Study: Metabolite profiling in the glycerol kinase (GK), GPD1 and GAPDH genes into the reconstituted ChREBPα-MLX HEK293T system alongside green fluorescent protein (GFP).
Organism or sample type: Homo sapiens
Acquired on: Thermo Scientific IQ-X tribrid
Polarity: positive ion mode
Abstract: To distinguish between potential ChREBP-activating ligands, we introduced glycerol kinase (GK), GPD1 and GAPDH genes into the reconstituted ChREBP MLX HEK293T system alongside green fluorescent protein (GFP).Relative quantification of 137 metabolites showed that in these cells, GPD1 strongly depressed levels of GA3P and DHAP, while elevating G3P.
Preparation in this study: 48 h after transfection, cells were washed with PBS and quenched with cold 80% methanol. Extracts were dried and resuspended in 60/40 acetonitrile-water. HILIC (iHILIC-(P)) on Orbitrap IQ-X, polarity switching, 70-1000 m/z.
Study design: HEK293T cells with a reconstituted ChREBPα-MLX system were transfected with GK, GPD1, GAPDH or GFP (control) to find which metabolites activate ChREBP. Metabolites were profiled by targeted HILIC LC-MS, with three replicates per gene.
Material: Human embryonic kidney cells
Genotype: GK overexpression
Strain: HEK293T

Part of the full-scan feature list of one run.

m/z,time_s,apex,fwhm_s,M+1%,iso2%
553.060,385,1.9e5,11,-,-
121.966,385,1.8e5,32,-,-
603.068,385,1.7e5,8,-,-
550.064,385,1.7e5,9,-,-
290.117,385,1.6e5,11,-,-
393.051,385,1.4e5,18,-,-
157.025,385,1.3e5,8,-,-
876.071,385,1.1e5,11,65,48
420.551,385,1.1e5,9,-,-
152.983,385,1.0e5,15,-,-
274.093,385,9.2e4,9,-,-
285.083,385,8.4e4,6,-,-
153.066,385,8.0e4,9,-,-
232.044,385,7.3e4,11,-,-
311.549,385,7.3e4,6,-,-
153.041,385,6.7e4,6,-,-
167.082,385,6.7e4,14,-,-
870.080,385,6.3e4,12,-,-
106.050,385,5.4e4,8,-,-
312.548,385,5.2e4,14,-,-
88.039,385,5.0e4,24,-,-
79.007,385,5.0e4,15,-,-
821.071,385,4.7e4,8,-,-
344.042,385,4.4e4,9,-,-
337.052,385,4.0e4,12,-,-
110.027,385,4.0e4,9,-,-
145.097,385,3.9e4,12,-,-
151.097,385,3.9e4,9,-,-
90.061,385,3.7e4,11,-,-
139.050,385,3.7e4,12,-,-
138.066,385,3.7e4,11,-,-
88.064,387,8.1e4,15,-,-
105.090,387,6.6e4,12,-,-
124.040,387,4.8e4,12,-,-
130.050,388,5.5e5,21,-,-
220.064,390,6.6e5,9,-,-
350.102,390,6.4e5,8,-,-
298.096,390,5.6e5,6,-,-
265.086,390,2.9e5,11,-,-
220.037,390,2.9e5,6,-,-
244.095,390,2.8e5,8,-,-
444.057,390,2.5e5,20,-,-
98.984,390,2.0e5,4,-,-
152.082,390,1.8e5,4,-,-
295.096,390,1.4e5,9,-,-
163.072,390,1.4e5,6,-,-
148.061,390,1.0e5,14,-,-
442.060,390,9.7e4,18,-,-
281.043,390,9.4e4,5,-,-
217.119,390,7.7e4,6,-,-
119.049,391,6.5e5,6,-,-
254.070,391,6.2e5,6,-,-
102.128,391,5.0e5,15,-,-
220.118,391,4.9e5,17,-,-
102.091,391,4.1e5,11,-,-
173.021,391,4.0e5,6,-,-
230.114,391,4.0e5,6,-,-
204.098,391,3.8e5,4,-,-
275.135,391,3.7e5,6,-,-
239.106,391,3.1e5,11,-,-
186.087,391,2.7e5,4,-,-
162.128,391,2.6e5,7,-,-
410.178,391,2.6e5,4,-,-
183.078,391,2.3e5,6,-,-
126.091,391,2.1e5,7,-,-
290.135,391,1.7e5,7,-,-
162.093,391,1.7e5,9,-,-
91.054,391,1.6e5,7,-,-
133.069,391,1.5e5,4,-,-
267.047,391,1.5e5,15,-,-
171.089,391,1.5e5,4,-,-
162.658,391,1.2e5,10,-,-
234.109,391,9.3e4,8,-,-
135.068,391,9.1e4,6,-,-
84.081,391,8.9e4,12,-,-
107.049,391,8.8e4,4,-,-
122.027,391,8.1e4,12,-,-
287.135,391,7.2e4,4,-,-
105.954,391,6.1e4,10,-,-
113.035,391,5.4e4,12,-,-
176.038,391,4.9e4,12,-,-
344.091,393,4.2e5,6,-,-
148.097,393,4.2e5,9,-,-
301.053,393,2.5e5,6,-,-
279.119,393,2.1e5,11,-,-
103.956,393,1.0e5,11,-,-
134.060,393,8.3e4,12,-,-
306.264,393,5.0e4,6,-,-
142.050,393,3.7e4,17,-,-
250.051,394,4.1e5,6,-,-
323.218,394,2.8e5,6,-,-
411.108,394,1.9e5,6,-,-
283.042,394,1.7e5,9,-,-
228.038,394,1.5e5,6,-,-
352.178,394,1.5e5,4,-,-
161.570,394,1.4e5,10,-,-
167.090,394,1.1e5,27,-,-
127.087,394,4.6e4,13,-,-
260.125,394,4.3e4,12,-,-
90.091,396,6.6e5,10,-,-
221.042,396,4.3e5,7,-,-
161.092,396,3.2e5,10,-,-
219.098,396,2.5e5,7,-,-
245.113,396,2.1e5,10,-,-
76.039,396,1.4e5,9,-,-
403.230,396,1.2e5,7,-,-
320.075,397,6.6e5,7,-,-
264.108,397,4.8e5,9,-,-
134.081,397,4.8e5,9,-,-
224.113,397,3.4e5,4,-,-
316.151,397,1.1e5,9,-,-
373.152,397,7.4e4,6,-,-
234.097,399,2.0e5,7,-,-
205.097,399,4.3e4,17,-,-
233.059,400,2.8e5,10,-,-
196.074,400,2.4e5,6,-,-
160.060,400,1.3e5,11,-,-
332.096,402,6.3e5,8,-,-
147.115,402,6.3e5,6,-,-
211.144,402,6.2e5,6,-,-
281.026,402,5.2e5,5,-,-
83.060,402,4.5e5,27,-,-
119.082,402,3.5e5,8,-,-
88.112,402,3.1e5,42,-,-
204.098,402,2.9e5,5,-,-
103.087,402,2.8e5,9,-,-
161.131,402,2.8e5,6,-,-
101.071,402,2.5e5,6,-,-
283.042,402,2.5e5,9,-,-
447.173,402,2.4e5,6,-,-
101.060,402,2.4e5,8,-,-
165.058,402,1.9e5,6,-,-
279.094,402,1.8e5,17,-,-
208.170,402,1.8e5,29,-,-
85.076,402,1.8e5,8,-,-
87.280,402,1.6e5,6,-,-
202.180,402,1.5e5,15,-,-
87.279,402,1.5e5,6,-,-
371.316,402,1.4e5,15,-,-
306.077,402,1.4e5,17,-,-
111.055,402,1.3e5,16,-,-
207.627,402,1.3e5,11,-,-
298.115,402,1.3e5,9,-,-
146.584,402,1.3e5,6,-,-
248.114,402,1.2e5,5,-,-
187.127,402,1.1e5,29,-,-
360.064,402,1.1e5,6,-,-
281.063,402,1.1e5,6,-,-
112.051,402,9.6e4,16,-,-
195.123,402,9.3e4,15,-,-
233.150,405,8.7e4,9,-,-
255.108,405,7.2e4,9,-,-
323.064,405,6.5e4,8,-,-
207.077,405,3.7e4,9,-,-
293.064,406,5.9e5,9,-,-
371.114,406,5.3e5,9,-,-
397.256,406,3.5e5,11,19,-
131.045,406,2.4e5,6,-,-
163.072,406,2.0e5,6,-,-
150.055,406,1.0e5,14,-,-
116.075,406,8.8e4,17,-,-
157.097,406,8.2e4,8,-,-
306.264,406,7.4e4,14,-,-
260.150,406,7.2e4,9,-,-
186.124,406,6.1e4,9,-,-
375.224,406,5.7e4,17,-,-
145.061,406,5.4e4,8,-,-
365.175,406,5.3e4,6,-,-
429.156,406,5.1e4,6,-,-
226.144,406,5.0e4,12,-,-
261.108,406,5.0e4,6,-,-
166.073,406,4.9e4,12,-,-
166.098,406,4.6e4,11,-,-
126.055,406,4.5e4,38,-,-
106.050,406,4.5e4,11,-,-
440.207,406,4.2e4,9,-,-
152.071,406,3.9e4,14,-,-
113.107,406,3.8e4,15,-,-
185.092,406,3.7e4,11,-,-
221.643,406,3.6e4,6,-,-
213.064,408,5.2e5,6,-,-
357.214,408,3.0e5,9,15,-
385.220,408,3.0e5,9,15,-
332.076,408,2.8e5,8,-,-
112.076,408,2.6e5,8,-,-
143.082,408,2.3e5,9,-,-
190.108,408,2.3e5,17,-,-
130.086,408,2.2e5,11,-,-
294.112,408,2.1e5,8,-,-
168.066,408,1.7e5,12,-,-
129.102,408,1.5e5,8,-,-
74.096,408,1.5e5,24,-,-
197.090,408,1.5e5,6,-,-
158.154,408,1.4e5,12,-,-
188.176,408,1.4e5,12,-,-
360.141,408,1.4e5,15,-,-
163.054,408,1.3e5,17,-,-
269.081,408,1.2e5,9,-,-
123.040,408,1.1e5,21,-,-
167.082,408,1.0e5,17,-,-
